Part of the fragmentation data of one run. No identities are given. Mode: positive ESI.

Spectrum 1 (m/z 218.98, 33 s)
#mass/charge|rel_int
84.960|2
116.988|1
134.999|3
153.009|1
162.994|3
172.978|2
182.962|1
190.989|19
200.973|12
218.984|100

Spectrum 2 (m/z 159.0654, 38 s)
#mass/charge|rel_int
85.029|4
99.044|4
99.980|7
114.055|3
117.055|8
117.990|100
136.001|92
141.006|4
154.012|6
159.065|38

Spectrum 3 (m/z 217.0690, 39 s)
#mass/charge|rel_int
76.039|1
80.948|2
82.945|1
105.037|1
163.986|2
172.087|1
181.997|1
185.042|2
193.997|2
212.007|2
217.069|100

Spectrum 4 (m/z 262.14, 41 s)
#mass/charge|rel_int
146.096|1
192.102|1
198.127|1
200.143|1
202.122|1
212.092|1
216.102|1
216.138|1
218.117|1
234.150|1
244.096|1
244.134|3
262.144|100

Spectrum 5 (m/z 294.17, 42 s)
#mass/charge|rel_int
190.989|2
194.118|1
234.148|2
248.129|1
248.165|1
276.125|1
276.162|1
294.170|100

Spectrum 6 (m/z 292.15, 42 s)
#mass/charge|rel_int
96.081|29
188.955|12
206.118|21
230.154|10
232.134|29
246.112|25
246.149|29
258.927|50
274.108|27
274.144|100
276.939|13

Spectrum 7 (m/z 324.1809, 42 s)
#mass/charge|rel_int
110.059|1
252.123|1
258.928|1
264.159|1
278.104|1
278.140|1
279.133|1
280.191|1
306.098|1
306.138|1
306.170|2
307.130|1
324.181|100

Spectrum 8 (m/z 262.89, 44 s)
#mass/charge|rel_int
142.939|42
164.921|100
245.131|3

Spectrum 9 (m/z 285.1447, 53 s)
#mass/charge|rel_int
97.028|17
138.055|1
193.052|2
197.092|13
224.115|5
225.123|5
226.131|4
239.103|10
239.139|6
249.123|1
252.110|10
253.118|2
270.121|15
285.144|100

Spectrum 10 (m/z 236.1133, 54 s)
#mass/charge|rel_int
84.045|3
117.055|4
126.055|6
159.065|100

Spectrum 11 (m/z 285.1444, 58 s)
#mass/charge|rel_int
195.112|1
197.092|10
217.097|2
224.116|5
225.124|6
226.130|3
239.103|8
239.139|7
252.110|8
253.117|2
267.097|1
267.132|2
270.121|13
285.144|100

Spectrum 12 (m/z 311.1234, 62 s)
#mass/charge|rel_int
203.118|3
229.097|3
231.113|9
233.092|2
247.107|9
249.123|5
251.102|3
265.118|5
275.102|18
293.077|3
293.113|50
293.152|6
294.099|4
311.124|100

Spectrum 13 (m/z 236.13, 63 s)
#mass/charge|rel_int
117.055|3
159.065|92
176.107|2
190.122|2
218.118|5
236.128|100

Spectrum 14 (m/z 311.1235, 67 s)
#mass/charge|rel_int
203.118|4
229.099|5
231.113|7
233.092|3
247.109|7
249.122|5
257.092|3
265.118|6
275.102|18
293.077|2
293.113|52
293.151|5
294.097|3
311.124|100

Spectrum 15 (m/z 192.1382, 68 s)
#mass/charge|rel_int
91.054|1
100.076|2
119.049|42
128.019|1
146.096|1
164.107|1
174.091|1
174.113|1
174.128|1
192.138|100

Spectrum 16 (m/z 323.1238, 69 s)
#mass/charge|rel_int
180.114|2
219.150|6
259.107|3
261.123|6
261.160|3
277.118|7
279.135|4
279.170|3
287.102|5
305.078|3
305.113|23
305.150|7
306.099|4
323.124|100

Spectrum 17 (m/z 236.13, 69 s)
#mass/charge|rel_int
117.055|3
159.065|85
176.107|2
190.122|2
218.081|2
218.117|6
236.128|100

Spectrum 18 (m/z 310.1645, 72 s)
#mass/charge|rel_int
124.112|2
125.116|1
206.117|1
250.144|1
265.118|2
266.150|1
266.176|1
274.145|1
292.082|1
292.123|2
292.156|2
292.190|1
293.113|2
310.165|100

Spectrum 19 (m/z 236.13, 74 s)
#mass/charge|rel_int
117.055|3
159.065|86
176.107|2
190.122|2
218.118|6
236.128|100

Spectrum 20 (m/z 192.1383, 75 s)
#mass/charge|rel_int
100.076|3
119.049|47
128.019|1
146.096|3
160.086|1
164.107|2
174.091|2
174.112|1
174.128|1
192.138|100

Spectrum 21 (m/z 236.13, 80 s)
#mass/charge|rel_int
117.055|3
159.065|86
176.107|2
190.123|2
218.082|2
218.117|6
236.128|100

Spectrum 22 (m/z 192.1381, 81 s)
#mass/charge|rel_int
91.054|1
100.076|2
119.049|49
146.096|3
160.087|4
164.107|2
174.091|2
174.128|1
192.138|100

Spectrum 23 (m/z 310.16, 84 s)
#mass/charge|rel_int
85.028|24
220.098|20
246.112|40
247.108|26
250.145|26
256.135|20
264.160|41
265.119|78
274.089|94
292.099|65
292.125|63
292.155|100
292.191|35
293.111|89

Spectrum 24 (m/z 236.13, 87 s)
#mass/charge|rel_int
117.054|3
159.065|86
176.107|2
190.122|2
218.082|2
218.118|7
236.128|100

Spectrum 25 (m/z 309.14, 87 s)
#mass/charge|rel_int
179.084|4
227.082|4
230.081|5
245.095|8
247.108|7
255.076|16
263.103|11
263.139|5
263.176|7
273.087|68
273.121|7
291.097|100
291.133|50
292.082|9

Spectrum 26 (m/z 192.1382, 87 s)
#mass/charge|rel_int
100.076|2
119.049|39
146.096|1
160.087|6
164.107|1
174.091|1
174.128|2
192.138|100

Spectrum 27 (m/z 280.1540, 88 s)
#mass/charge|rel_int
192.102|1
194.118|1
206.117|1
216.139|1
218.118|1
220.133|1
234.112|1
234.148|2
244.096|1
262.104|3
262.144|3
280.155|100

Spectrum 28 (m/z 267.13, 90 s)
#mass/charge|rel_int
138.067|9
138.092|4
203.119|13
204.103|4
205.108|8
205.134|8
207.113|4
221.130|18
231.113|22
235.108|3
249.092|11
249.123|100
249.164|7
250.106|6

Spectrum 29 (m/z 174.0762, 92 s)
#mass/charge|rel_int
82.029|3
86.060|15
88.076|9
96.044|20
98.060|4
100.039|13
114.055|20
128.071|100
132.066|63
142.050|17
156.066|28
174.076|11

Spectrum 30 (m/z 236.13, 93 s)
#mass/charge|rel_int
88.076|2
117.055|3
121.076|2
146.081|2
159.065|93
176.107|2
190.123|2
218.083|2
218.118|8
236.128|100

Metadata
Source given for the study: environmental samples
Acquired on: Q Exactive
Run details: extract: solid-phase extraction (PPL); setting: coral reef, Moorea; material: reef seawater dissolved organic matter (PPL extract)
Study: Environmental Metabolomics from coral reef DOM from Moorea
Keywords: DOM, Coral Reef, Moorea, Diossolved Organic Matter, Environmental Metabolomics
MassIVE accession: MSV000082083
